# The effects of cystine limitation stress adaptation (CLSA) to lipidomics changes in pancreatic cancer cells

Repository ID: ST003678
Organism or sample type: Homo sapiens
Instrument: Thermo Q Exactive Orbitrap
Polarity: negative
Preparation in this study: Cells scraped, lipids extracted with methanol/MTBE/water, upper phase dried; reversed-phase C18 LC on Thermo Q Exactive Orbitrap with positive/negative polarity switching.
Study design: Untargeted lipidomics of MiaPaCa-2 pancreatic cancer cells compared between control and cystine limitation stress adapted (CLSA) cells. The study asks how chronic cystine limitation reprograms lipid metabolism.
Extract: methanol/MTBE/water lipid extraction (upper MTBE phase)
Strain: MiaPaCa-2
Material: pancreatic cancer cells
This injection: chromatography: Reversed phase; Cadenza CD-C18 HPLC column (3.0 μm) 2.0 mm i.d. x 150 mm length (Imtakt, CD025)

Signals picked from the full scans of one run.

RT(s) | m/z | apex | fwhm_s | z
1017 | 791.525 | 1.4e5 | 14 | -
1017 | 199.062 | 1.3e5 | 40 | -
1017 | 420.196 | 5.7e4 | 24 | -
1020 | 836.552 | 5.8e5 | 19 | 1
1020 | 669.452 | 2.5e5 | 11 | -
1020 | 158.083 | 9.0e4 | 38 | -
1020 | 375.131 | 8.8e4 | 26 | -
1020 | 205.072 | 7.6e4 | 27 | -
1020 | 213.000 | 7.0e4 | 23 | -
1022 | 868.538 | 5.9e5 | 14 | 1
1022 | 804.486 | 3.2e5 | 8 | -
1022 | 425.364 | 2.0e5 | 16 | -
1022 | 188.102 | 8.7e4 | 35 | -
1022 | 451.039 | 7.2e4 | 37 | -
1022 | 437.024 | 6.4e4 | 28 | -
1022 | 358.995 | 5.8e4 | 20 | -
1025 | 243.088 | 2.6e5 | 24 | -
1025 | 355.020 | 2.1e5 | 27 | -
1025 | 808.554 | 1.9e5 | 14 | -
1025 | 363.167 | 1.9e5 | 37 | -
1025 | 157.088 | 1.8e5 | 50 | -
1025 | 477.235 | 1.7e5 | 36 | -
1025 | 387.167 | 1.6e5 | 18 | -
1025 | 152.036 | 9.8e4 | 25 | -
1025 | 503.250 | 8.5e4 | 28 | -
1025 | 359.135 | 8.5e4 | 24 | -
1025 | 293.176 | 7.3e4 | 26 | -
1025 | 144.068 | 7.3e4 | 37 | -
1025 | 423.328 | 6.5e4 | 19 | -
1025 | 319.104 | 5.8e4 | 33 | -
1025 | 219.103 | 5.8e4 | 18 | -
1028 | 194.989 | 4.5e5 | 316 | -
1028 | 764.522 | 3.3e5 | 22 | -
1028 | 754.470 | 3.2e5 | 10 | -
1028 | 834.569 | 1.9e5 | 19 | -
1028 | 344.980 | 1.7e5 | 30 | -
1028 | 289.093 | 1.6e5 | 21 | -
1028 | 405.017 | 1.6e5 | 25 | -
1028 | 203.057 | 1.5e5 | 44 | -
1028 | 146.055 | 1.5e5 | 38 | -
1028 | 315.109 | 1.4e5 | 18 | -
1028 | 519.245 | 1.4e5 | 26 | -
1028 | 197.083 | 1.3e5 | 37 | -
1028 | 477.198 | 6.6e4 | 18 | -
1031 | 804.524 | 3.4e5 | 15 | -
1031 | 144.993 | 3.1e5 | 22 | -
1031 | 259.001 | 2.7e5 | 48 | -
1031 | 904.606 | 2.1e5 | 10 | -
1031 | 918.553 | 1.8e5 | 30 | -
1031 | 239.093 | 1.6e5 | 19 | -
1031 | 283.119 | 1.4e5 | 21 | -
1031 | 276.035 | 1.1e5 | 33 | -
1031 | 301.093 | 1.1e5 | 24 | -
1031 | 483.046 | 6.4e4 | 16 | -
1034 | 742.551 | 5.7e5 | 13 | -
1034 | 926.597 | 4.5e5 | 13 | 1
1034 | 241.011 | 2.5e5 | 40 | -
1034 | 303.145 | 2.1e5 | 19 | -
1034 | 144.046 | 1.7e5 | 28 | -
1034 | 537.255 | 1.4e5 | 30 | -
1034 | 491.214 | 1.3e5 | 13 | -
1034 | 493.229 | 1.3e5 | 40 | -
1034 | 387.027 | 1.2e5 | 28 | -
1034 | 230.987 | 1.1e5 | 19 | -
1034 | 369.036 | 6.9e4 | 30 | -
1038 | 782.539 | 3.1e5 | 13 | -
1038 | 294.983 | 2.7e5 | 32 | -
1038 | 158.980 | 2.6e5 | 44 | -
1038 | 407.193 | 2.0e5 | 48 | -
1038 | 521.260 | 1.5e5 | 28 | -
1038 | 349.151 | 1.3e5 | 40 | -
1038 | 163.052 | 1.1e5 | 37 | -
1038 | 391.002 | 1.1e5 | 13 | -
1038 | 511.473 | 1.0e5 | 13 | -
1038 | 784.554 | 1.0e5 | 16 | -
1038 | 321.120 | 9.6e4 | 24 | -
1038 | 299.150 | 9.5e4 | 13 | -
1038 | 305.161 | 5.7e4 | 30 | -
1041 | 902.598 | 5.5e5 | 12 | -
1044 | 394.976 | 1.2e5 | 43 | -
1047 | 173.010 | 4.7e5 | 23 | -
1047 | 319.040 | 1.3e5 | 27 | -
1050 | 444.973 | 1.2e5 | 16 | -
1054 | 187.943 | 3.4e5 | 22 | -
1058 | 706.470 | 6.2e5 | 9 | -
1058 | 784.556 | 4.0e5 | 11 | -
1058 | 389.182 | 2.9e5 | 7 | -
1058 | 673.527 | 1.9e5 | 8 | -
1060 | 892.606 | 6.8e5 | 9 | -
1060 | 810.569 | 3.6e5 | 9 | -
1060 | 403.162 | 1.7e5 | 32 | -
1060 | 199.062 | 1.5e5 | 14 | -
1060 | 373.151 | 1.1e5 | 32 | -
1063 | 795.524 | 2.7e5 | 12 | -
1063 | 341.005 | 2.4e5 | 32 | -
1063 | 229.145 | 2.2e5 | 18 | -
1063 | 387.027 | 1.8e5 | 32 | -
1063 | 293.176 | 6.2e4 | 26 | -
1065 | 759.572 | 3.1e5 | 7 | -
1065 | 226.995 | 2.0e5 | 36 | -
1065 | 213.114 | 1.8e5 | 18 | -
1065 | 315.109 | 1.7e5 | 37 | -
1065 | 276.035 | 8.0e4 | 31 | -
1065 | 491.214 | 6.9e4 | 26 | -
1065 | 233.103 | 6.7e4 | 23 | -
1068 | 693.476 | 5.7e5 | 8 | -
1068 | 694.485 | 5.6e5 | 12 | -
1068 | 944.571 | 5.2e5 | 14 | 1
1068 | 928.612 | 3.2e5 | 17 | 1
1068 | 740.519 | 2.2e5 | 26 | -
1068 | 337.030 | 1.7e5 | 20 | -
1068 | 145.088 | 1.7e5 | 31 | -
1068 | 243.160 | 9.1e4 | 27 | -
1068 | 160.070 | 7.2e4 | 27 | -
1068 | 285.135 | 6.4e4 | 23 | -
1068 | 269.176 | 6.1e4 | 14 | -
1070 | 403.198 | 2.3e5 | 10 | -
1070 | 834.568 | 1.3e5 | 22 | -
1070 | 305.023 | 1.2e5 | 22 | -
1070 | 230.987 | 1.0e5 | 30 | -
1070 | 189.077 | 9.7e4 | 15 | -
1070 | 461.203 | 8.2e4 | 20 | -
1070 | 167.072 | 6.3e4 | 25 | -
1070 | 289.011 | 5.8e4 | 19 | -
1072 | 344.979 | 2.7e5 | 20 | -
1072 | 401.182 | 1.0e5 | 32 | -
1072 | 255.026 | 9.3e4 | 30 | -
1072 | 144.068 | 9.0e4 | 15 | -
1072 | 231.124 | 8.7e4 | 32 | -
1072 | 359.135 | 8.6e4 | 20 | -
1072 | 433.012 | 6.8e4 | 15 | -
1074 | 411.348 | 4.6e5 | 10 | -
1074 | 734.537 | 3.9e5 | 20 | 1
1074 | 174.957 | 3.0e5 | 42 | -
1074 | 319.140 | 2.4e5 | 28 | -
1074 | 209.005 | 2.2e5 | 13 | -
1074 | 867.549 | 2.2e5 | 12 | -
1074 | 227.093 | 2.1e5 | 37 | -
1074 | 215.129 | 1.9e5 | 22 | -
1074 | 758.538 | 1.8e5 | 22 | -
1074 | 183.067 | 1.7e5 | 31 | -
1074 | 176.999 | 1.7e5 | 25 | -
1074 | 485.385 | 1.6e5 | 12 | -
1074 | 308.998 | 1.5e5 | 39 | -
1074 | 778.531 | 7.5e4 | 18 | -
1074 | 205.072 | 6.2e4 | 27 | -
1078 | 808.555 | 4.7e5 | 12 | 1
1078 | 207.140 | 2.8e5 | 42 | -
1078 | 291.008 | 2.7e5 | 44 | -
1078 | 144.993 | 2.5e5 | 25 | -
1078 | 241.108 | 2.3e5 | 23 | -
1078 | 333.156 | 2.0e5 | 30 | -
1078 | 301.130 | 1.9e5 | 26 | -
1078 | 275.114 | 1.8e5 | 20 | -
1078 | 303.145 | 1.6e5 | 12 | -
1078 | 283.119 | 1.5e5 | 20 | -
1078 | 155.072 | 1.5e5 | 36 | -
1078 | 347.172 | 1.5e5 | 28 | -
1078 | 163.052 | 1.3e5 | 17 | -
1078 | 227.130 | 1.3e5 | 35 | -
1078 | 241.145 | 1.3e5 | 30 | -
1078 | 154.975 | 1.3e5 | 36 | -
1078 | 197.083 | 1.3e5 | 36 | -
1078 | 318.128 | 1.2e5 | 38 | -
1078 | 493.229 | 1.1e5 | 15 | -
1078 | 255.197 | 1.1e5 | 16 | -
1078 | 173.119 | 1.1e5 | 31 | -
1078 | 472.883 | 1.1e5 | 15 | -
1078 | 335.135 | 1.0e5 | 15 | -
1078 | 257.140 | 9.9e4 | 37 | -
1080 | 235.926 | 6.6e5 | 37 | -
1080 | 674.481 | 6.1e5 | 15 | -
1080 | 771.524 | 4.9e5 | 12 | 1
1080 | 760.555 | 4.7e5 | 15 | 1
1080 | 481.427 | 4.0e5 | 32 | 1
1080 | 299.114 | 2.7e5 | 31 | -
1080 | 903.600 | 2.5e5 | 12 | -
1080 | 864.582 | 2.3e5 | 21 | -
1080 | 476.877 | 2.1e5 | 28 | -
1080 | 363.167 | 1.8e5 | 22 | -
1080 | 239.093 | 1.8e5 | 22 | -
1080 | 206.973 | 1.6e5 | 18 | -
1080 | 175.062 | 1.6e5 | 18 | -
1080 | 417.177 | 1.4e5 | 29 | -
1080 | 144.046 | 1.4e5 | 43 | -
1080 | 343.140 | 1.3e5 | 22 | -
1080 | 215.057 | 1.2e5 | 17 | -
1080 | 405.017 | 1.1e5 | 23 | -
1080 | 299.150 | 1.0e5 | 33 | -
1080 | 444.973 | 9.3e4 | 19 | -
1080 | 253.109 | 8.3e4 | 12 | -
1083 | 871.541 | 3.1e5 | 12 | -
1083 | 391.161 | 2.9e5 | 37 | -
1083 | 347.135 | 2.6e5 | 15 | -
1083 | 474.880 | 2.1e5 | 38 | -
1083 | 349.151 | 1.7e5 | 15 | -
1083 | 786.571 | 1.7e5 | 18 | -
1083 | 158.976 | 1.6e5 | 20 | -
1083 | 391.198 | 1.4e5 | 33 | -
1083 | 431.193 | 1.4e5 | 34 | -
